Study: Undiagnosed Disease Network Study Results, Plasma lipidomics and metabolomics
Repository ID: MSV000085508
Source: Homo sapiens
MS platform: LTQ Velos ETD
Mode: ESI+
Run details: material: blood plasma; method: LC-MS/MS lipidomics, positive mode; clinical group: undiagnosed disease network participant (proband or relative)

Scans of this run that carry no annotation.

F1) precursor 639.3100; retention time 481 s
{"peak_list": [[583.249,999],[527.187,275],[582.246,213],[639.312,180],[526.184,130],[394.090,85],[395.092,68],[393.087,43],[338.027,28],[525.175,27],[337.024,25],[339.029,25],[471.124,23],[470.118,18],[147.117,11]]}

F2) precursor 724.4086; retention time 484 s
{"peak_list": [[638.329,999],[659.360,910],[706.555,575],[588.300,483],[705.803,440],[707.370,399],[677.859,397],[637.354,370],[621.231,365],[690.550,364],[666.594,350],[496.444,338],[502.403,314],[549.451,308],[665.392,274],[520.329,262],[694.066,250],[494.187,245],[427.293,239],[437.312,233],[668.194,233],[710.121,232],[661.523,223],[503.270,219],[544.172,218],[556.381,217],[639.398,212],[640.380,199]]}

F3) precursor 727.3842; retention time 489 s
{"peak_list": [[669.331,999],[613.269,782],[369.182,318],[557.203,171],[313.121,50],[525.158,42],[283.114,37],[519.877,37],[240.728,35],[346.920,34],[697.562,34],[498.176,33],[581.888,32],[232.824,31]]}

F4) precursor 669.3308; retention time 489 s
{"peak_list": [[613.269,999],[369.183,979],[557.207,526],[669.332,499],[313.120,280],[181.026,161],[283.110,106],[245.094,72],[501.145,32],[383.198,32],[339.172,32],[353.188,30],[227.047,27],[189.031,25],[257.057,15],[297.125,14],[241.063,13],[327.135,12],[295.110,12],[231.078,12],[175.016,11],[239.047,11]]}

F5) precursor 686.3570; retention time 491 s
{"peak_list": [[386.209,999],[401.206,751],[468.143,707],[249.973,299],[245.095,287],[541.634,265],[669.346,236],[521.572,233],[129.846,222],[173.997,220],[169.031,215],[281.873,213],[196.950,213],[388.941,208],[263.277,202],[376.221,201],[101.941,191],[284.801,184],[674.618,183]]}

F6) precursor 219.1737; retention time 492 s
{"peak_list": [[203.102,999],[201.133,771],[159.037,384],[109.140,225],[149.181,221],[177.125,174],[161.113,160],[123.016,142],[173.058,95],[175.100,83],[204.229,83],[135.173,66],[163.141,65],[159.935,60],[110.921,55],[82.954,51],[137.062,37],[191.181,36],[104.919,31],[153.115,23],[195.956,23],[119.089,22],[157.162,19]]}

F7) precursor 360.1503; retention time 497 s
{"peak_list": [[343.218,999],[342.360,358],[311.141,342],[238.023,135],[324.892,122],[132.000,115],[113.884,90],[97.017,82],[319.282,81],[255.173,78],[149.146,55],[315.206,55],[122.022,54],[291.030,51],[268.330,49],[297.238,44],[316.163,43],[230.023,41],[324.122,34],[269.129,32],[272.064,30],[326.104,28],[290.360,25],[227.178,24],[209.184,19],[258.901,17],[169.050,17],[276.159,17]]}

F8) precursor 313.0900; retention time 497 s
{"peak_list": [[227.039,999],[225.042,606],[243.034,600],[226.043,521],[209.029,435],[241.038,315],[242.038,314],[207.032,264],[224.028,252],[223.027,246],[208.033,210],[107.052,195],[211.008,87],[91.038,55],[227.002,45],[109.049,43],[210.012,36],[229.018,35],[271.166,34]]}

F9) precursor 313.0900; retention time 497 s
{"peak_list": [[224.932,999],[208.954,891],[207.124,342],[223.022,298],[242.942,276],[226.894,270],[223.951,229],[281.151,194],[295.074,167],[208.147,146],[253.111,135],[85.092,123],[211.041,105],[210.004,93],[73.002,88],[262.977,83],[122.992,63],[241.091,62],[74.998,59],[280.086,56],[187.009,54],[89.061,53],[229.175,49],[129.016,44],[183.090,43],[271.067,37],[283.116,34],[226.020,34]]}

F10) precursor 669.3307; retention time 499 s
{"peak_list": [[613.269,999],[369.183,980],[557.207,518],[669.332,492],[313.120,268],[181.026,168],[283.110,114],[245.094,75],[501.144,38],[383.198,34],[339.172,30],[353.188,24],[189.032,24],[227.047,23],[297.126,14],[295.110,14],[241.063,12],[327.136,12],[231.078,11],[257.057,11],[175.016,11]]}

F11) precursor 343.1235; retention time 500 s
{"peak_list": [[262.888,999],[282.244,412],[240.232,159],[293.729,110],[156.972,108],[181.777,97],[183.814,89]]}

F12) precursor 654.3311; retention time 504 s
{"peak_list": [[637.174,999],[569.221,101],[654.335,54],[518.154,48],[636.231,40],[596.380,35],[598.312,22],[622.238,19],[599.266,16],[638.036,15],[594.250,14],[540.569,13],[328.155,12],[534.346,11],[374.996,11],[371.005,10],[546.435,10]]}

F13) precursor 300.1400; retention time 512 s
{"peak_list": [[282.320,999],[283.191,985],[272.231,148],[240.121,145],[242.159,119],[138.914,97],[183.915,90],[244.216,77],[125.985,76],[135.064,75],[124.019,67],[210.755,66],[227.109,60],[247.068,60],[222.038,58],[268.332,57],[245.273,57],[176.126,53],[198.077,52],[156.125,52],[173.192,52],[165.114,49],[223.188,49],[168.074,48],[146.056,46],[99.021,45],[258.154,45],[109.140,42]]}

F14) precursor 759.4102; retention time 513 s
{"peak_list": [[401.209,999],[245.094,168],[701.357,154],[241.063,110],[184.073,88],[189.031,40],[371.195,38],[301.157,27],[661.440,25],[283.264,17],[315.142,13],[423.677,13],[247.120,12],[133.945,11],[742.637,11],[110.939,11],[342.955,11],[149.829,11]]}

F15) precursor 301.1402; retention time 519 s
{"peak_list": [[301.143,999],[240.233,39],[245.079,8]]}

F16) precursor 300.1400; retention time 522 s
{"peak_list": [[283.171,999],[282.199,828],[264.206,239],[265.209,179],[225.010,179],[212.079,171],[270.269,137],[245.129,112],[113.047,102],[272.244,98],[230.166,91],[140.168,91],[254.084,88],[239.982,87],[108.077,73],[208.198,71],[256.127,61],[266.008,60],[275.197,60],[199.934,60],[241.182,55],[171.997,53],[267.174,52],[168.111,50],[110.030,49],[218.142,47],[112.015,41],[226.091,39]]}

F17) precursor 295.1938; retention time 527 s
{"peak_list": [[277.124,999],[263.144,287],[235.106,102],[259.072,91],[237.012,85],[123.051,84],[109.085,71],[137.027,68],[249.068,64],[207.135,63],[267.072,61],[278.151,50],[149.015,49],[179.053,47],[164.994,47],[221.058,47],[245.134,44],[167.088,40],[169.069,40],[157.078,40],[181.099,39],[97.130,39],[163.184,37],[139.097,36],[253.055,36],[111.029,35],[177.173,33],[171.144,33]]}

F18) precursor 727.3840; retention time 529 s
{"peak_list": [[669.333,999],[709.336,692],[642.201,536],[639.188,382],[667.379,358],[409.273,317],[708.496,258],[592.327,250],[281.060,249],[668.304,228],[577.388,210],[607.399,200],[237.246,196],[549.297,191],[691.459,190],[695.324,189],[640.466,188],[660.525,186],[650.771,169],[266.120,157],[547.331,157],[363.290,114],[638.413,108],[565.270,103],[441.795,100],[546.612,94],[309.205,93],[528.558,89]]}

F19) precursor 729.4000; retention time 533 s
{"peak_list": [[671.242,999],[670.490,140],[644.182,60],[669.331,47],[711.220,39],[639.338,30],[631.331,19],[672.029,16],[697.323,16],[685.399,15],[593.392,13],[371.149,12]]}

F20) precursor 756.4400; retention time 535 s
{"peak_list": [[669.254,999],[713.527,469],[738.049,237],[671.404,170],[658.396,168],[613.254,160],[739.132,152],[698.316,114],[538.279,105],[670.484,89],[696.178,85],[697.327,66],[565.800,65],[675.346,62],[724.348,62],[620.475,56],[747.628,46],[721.467,45],[672.202,42],[458.312,41],[688.246,40],[404.199,39],[635.335,37],[700.408,36],[720.383,34],[537.265,33],[699.297,31],[616.291,31]]}

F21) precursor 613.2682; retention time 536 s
{"peak_list": [[313.120,999],[557.206,660],[613.268,267],[369.183,256],[283.109,129],[245.094,84],[181.026,83],[501.144,77],[189.031,55],[227.047,55],[297.125,28],[327.136,26],[257.058,24],[239.047,23],[241.063,21],[175.015,20],[383.198,18],[353.189,12],[231.078,12]]}

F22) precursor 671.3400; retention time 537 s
{"peak_list": [[615.275,999],[370.185,611],[671.335,523],[371.188,512],[559.212,476],[369.183,391],[614.272,290],[558.209,259],[181.026,228],[314.123,179],[313.120,163],[363.171,110],[315.125,110],[284.112,72],[245.093,68],[283.109,68],[182.029,59],[557.207,53],[419.236,52],[197.057,52],[575.348,43],[246.097,41],[189.031,33],[285.115,33],[503.151,33],[502.146,25],[183.030,24],[227.048,23]]}

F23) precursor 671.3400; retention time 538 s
{"peak_list": [[615.168,999],[614.222,213],[593.259,175],[639.235,103],[575.240,85],[653.295,65],[559.160,55],[621.333,47],[654.389,45],[370.145,31],[371.090,30],[369.075,23],[558.156,22],[475.151,16],[613.428,16],[283.205,14],[284.278,13],[196.964,13],[419.195,10]]}

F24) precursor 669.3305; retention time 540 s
{"peak_list": [[613.269,999],[369.183,983],[557.207,524],[669.331,480],[313.120,305],[181.026,182],[283.109,119],[245.094,79],[383.198,37],[501.144,34],[339.172,33],[227.047,29],[353.188,26],[189.031,24],[195.042,18],[241.062,17],[295.110,14],[297.126,13],[231.078,13],[327.136,13],[239.048,12],[175.015,12],[257.057,11]]}

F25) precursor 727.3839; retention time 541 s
{"peak_list": [[669.297,999],[708.703,356],[642.401,334],[327.237,308],[449.231,191],[629.277,181],[591.170,171],[612.922,160],[641.556,159],[593.321,155],[666.685,154],[664.277,153],[454.378,152],[709.585,137],[621.505,135],[597.401,133],[710.386,132],[387.037,130],[667.580,128],[691.015,122],[551.526,121],[653.667,121],[539.453,115],[683.008,110],[693.353,105],[695.048,103],[585.785,102],[583.261,102]]}

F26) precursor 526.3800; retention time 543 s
{"peak_list": [[184.073,999],[104.107,416],[185.077,378],[526.377,332],[186.078,256],[105.110,133],[508.367,123],[343.311,23],[106.110,17],[258.110,14],[259.113,14],[470.120,12],[125.000,11]]}

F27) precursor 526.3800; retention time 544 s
{"peak_list": [[508.285,999],[507.307,299],[183.990,268],[184.977,88],[185.995,70],[506.353,35]]}

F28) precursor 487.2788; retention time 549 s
{"peak_list": [[487.275,999],[341.304,249],[146.900,202],[443.273,98],[469.377,46],[363.322,42],[431.207,33],[342.252,13],[468.354,11],[451.538,7],[455.368,5]]}

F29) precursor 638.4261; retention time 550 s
{"peak_list": [[582.233,999],[354.191,521],[582.307,511],[353.188,423],[526.175,318],[393.087,149],[581.225,115],[394.089,112],[526.241,111],[165.031,109],[525.172,86],[581.302,76],[337.024,58],[297.126,53],[241.062,39],[338.027,36],[525.238,35],[298.129,33],[242.067,21],[469.116,20],[470.116,19],[147.116,17],[623.329,15],[203.008,14],[503.709,14],[180.872,14],[399.222,13],[444.846,13]]}

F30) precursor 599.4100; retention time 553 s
{"peak_list": [[220.178,999],[219.174,889],[104.107,540],[221.181,362],[581.451,199],[105.110,87],[563.319,71],[543.191,70],[195.100,56],[397.687,43],[532.074,42],[115.897,41],[580.300,41],[535.119,41],[141.170,40],[121.089,39],[163.900,39],[510.521,38],[327.372,37],[381.949,36],[259.908,36],[246.746,35],[510.455,35]]}
